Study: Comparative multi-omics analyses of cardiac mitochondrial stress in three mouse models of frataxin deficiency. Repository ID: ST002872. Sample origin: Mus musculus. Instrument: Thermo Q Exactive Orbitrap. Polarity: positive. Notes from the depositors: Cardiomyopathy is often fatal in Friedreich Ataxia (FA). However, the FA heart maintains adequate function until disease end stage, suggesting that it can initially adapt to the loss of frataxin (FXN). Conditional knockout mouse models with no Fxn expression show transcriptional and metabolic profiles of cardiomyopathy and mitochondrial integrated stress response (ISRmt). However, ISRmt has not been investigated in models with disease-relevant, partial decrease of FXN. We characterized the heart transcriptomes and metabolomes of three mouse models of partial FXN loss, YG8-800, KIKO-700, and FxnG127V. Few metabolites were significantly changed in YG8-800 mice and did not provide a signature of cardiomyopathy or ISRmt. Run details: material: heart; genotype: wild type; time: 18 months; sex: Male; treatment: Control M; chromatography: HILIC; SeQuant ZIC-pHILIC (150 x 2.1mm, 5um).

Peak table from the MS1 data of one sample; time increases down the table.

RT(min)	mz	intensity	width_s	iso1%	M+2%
16.29	70.065	3.0e4	37	-	-
16.32	317.060	7.8e4	28	-	-
16.32	355.086	6.8e4	24	-	-
16.34	176.116	2.3e5	26	-	-
16.34	170.118	2.9e4	290	-	-
16.34	257.109	2.8e4	17	-	-
16.36	314.114	4.5e4	26	-	-
16.38	130.098	2.0e5	28	-	-
16.38	175.112	1.2e5	17	-	-
16.38	295.078	1.0e5	28	-	-
16.38	179.090	5.2e4	26	-	-
16.38	190.050	4.8e4	287	-	-
16.38	349.231	3.1e4	14	-	-
16.38	189.066	3.0e4	273	-	-
16.40	140.002	1.2e5	267	-	-
16.40	175.125	8.8e4	25	-	-
16.40	174.113	4.6e4	351	-	-
16.40	357.075	3.5e4	20	-	-
16.43	184.097	3.4e4	282	-	-
16.43	279.159	3.2e4	247	-	-
16.45	239.128	7.6e4	354	-	-
16.45	199.039	5.7e4	247	-	-
16.45	155.118	4.3e4	354	-	-
16.45	183.113	3.1e4	151	-	-
16.45	121.076	2.9e4	100	-	-
16.45	833.242	2.8e4	167	-	-
16.45	419.315	2.8e4	41	-	-
16.45	294.206	2.7e4	162	-	-
16.47	204.087	3.0e4	98	-	-
16.49	124.051	3.4e4	305	-	-
16.49	123.060	2.7e4	37	-	-
16.51	185.050	5.1e4	163	-	-
16.51	111.092	4.5e4	361	-	-
16.54	189.135	5.9e4	28	-	-
16.54	154.061	5.4e4	353	-	-
16.56	90.091	2.4e5	365	-	-
16.56	109.076	9.3e4	358	-	-
16.56	89.115	6.5e4	354	-	-
16.56	112.076	5.7e4	357	-	-
16.58	196.097	3.0e4	257	-	-
16.60	149.060	1.4e5	344	-	-
16.62	142.050	4.3e4	341	-	-
16.65	138.091	5.3e4	354	-	-
16.65	157.097	5.1e4	353	-	-
16.65	180.102	4.3e4	334	-	-
16.65	153.077	2.9e4	63	-	-
16.65	150.066	2.8e4	271	-	-
16.67	150.078	4.3e4	351	-	-
16.71	166.052	5.8e4	36	-	-
16.74	124.024	2.9e4	252	-	-
16.78	259.961	6.6e4	97	-	-
16.85	377.926	3.0e4	71	-	-
16.87	211.097	1.1e5	309	-	-
16.87	222.001	6.0e4	108	-	-
16.87	264.011	5.9e4	125	-	-
16.87	307.018	5.7e4	88	-	-
16.87	293.989	4.4e4	93	-	-
16.87	188.128	3.8e4	348	-	-
16.87	183.076	3.3e4	307	-	-
16.87	456.858	2.9e4	64	-	-
16.89	187.097	2.9e4	229	-	-
16.94	200.023	1.2e5	248	-	-
16.94	144.048	5.5e4	369	-	-
16.94	154.086	5.0e4	352	-	-
16.96	166.052	5.8e4	40	-	-
16.96	187.038	3.6e4	159	-	-
17.02	225.072	1.1e5	252	-	-
17.02	198.001	6.1e4	97	-	-
17.05	123.060	2.7e4	12	-	-
17.07	275.978	6.6e4	93	-	-
17.07	243.983	3.2e4	88	-	-
17.09	178.086	4.4e4	354	-	-
17.09	245.071	4.3e4	133	-	-
17.09	184.046	3.7e4	217	-	-
17.09	212.149	3.5e4	287	-	-
17.09	112.059	3.3e4	289	-	-
17.11	96.044	2.8e5	222	-	-
17.11	240.011	4.9e4	109	-	-
17.11	141.102	4.2e4	346	-	-
17.11	454.870	3.9e4	67	-	-
17.11	148.039	3.4e4	265	-	-
17.14	124.039	3.5e5	311	8	-
17.14	150.055	1.6e5	353	-	-
17.14	127.087	1.0e5	411	-	-
17.14	122.060	8.0e4	235	-	-
17.16	136.039	6.6e4	215	-	-
17.16	134.071	6.1e4	353	-	-
17.18	150.091	5.1e4	349	-	-
17.18	147.092	4.1e4	288	-	-
17.20	88.076	2.1e5	374	-	-
17.20	168.123	1.4e5	353	-	-
17.20	136.076	9.9e4	371	-	-
17.20	135.055	9.6e4	358	-	-
17.20	155.082	8.4e4	170	-	-
17.20	178.050	4.7e4	221	-	-
17.22	125.071	3.6e5	449	-	-
17.22	151.097	3.0e5	450	-	-
17.22	152.071	2.0e5	343	-	-
17.22	124.076	1.2e5	337	-	-
17.22	164.071	9.8e4	371	-	-
17.22	172.097	9.2e4	371	-	-
17.22	162.055	8.1e4	338	-	-
17.22	140.071	6.1e4	353	-	-
17.22	94.065	5.8e4	141	-	-
17.22	133.076	4.6e4	160	-	-
17.22	179.994	3.1e4	81	-	-
17.22	222.112	2.8e4	225	-	-
17.25	123.092	4.7e4	220	-	-
17.27	130.123	3.7e4	344	-	-
17.29	180.159	2.2e5	342	9	-
17.29	108.081	5.9e4	337	-	-
17.29	134.060	4.8e4	134	-	-
17.31	105.042	2.5e5	300	-	-
17.31	203.061	1.5e5	142	-	-
17.31	339.971	5.5e4	78	-	-
17.34	172.133	3.8e4	342	-	-
17.34	202.144	2.8e4	219	-	-
17.36	166.054	3.2e4	21	-	-
17.38	331.002	3.4e4	295	-	-
17.38	351.937	3.3e4	61	-	-
17.40	183.975	9.0e4	101	-	-
17.40	169.097	6.6e4	88	-	-
17.40	393.298	5.2e4	43	-	-
17.40	296.926	3.6e4	67	-	-
17.40	234.134	3.0e4	252	-	-
17.43	146.165	3.3e5	44	8	-
17.43	204.045	1.0e5	155	-	-
17.43	107.070	5.7e4	358	-	-
17.43	156.066	4.2e4	354	-	-
17.43	203.223	4.0e4	29	-	-
17.45	204.923	2.7e4	23	-	-
17.47	100.076	3.3e5	417	-	-
17.47	142.948	3.2e5	97	-	-
17.47	298.944	9.2e4	63	-	-
17.47	162.034	8.9e4	125	-	-
17.47	206.028	5.6e4	93	-	-
17.47	168.946	4.2e4	24	-	-
17.47	186.912	3.4e4	20	-	-
17.47	224.993	2.7e4	17	-	-
17.49	104.992	1.1e5	33	-	-
17.49	107.967	4.4e4	49	-	-
17.49	186.995	4.1e4	27	-	-
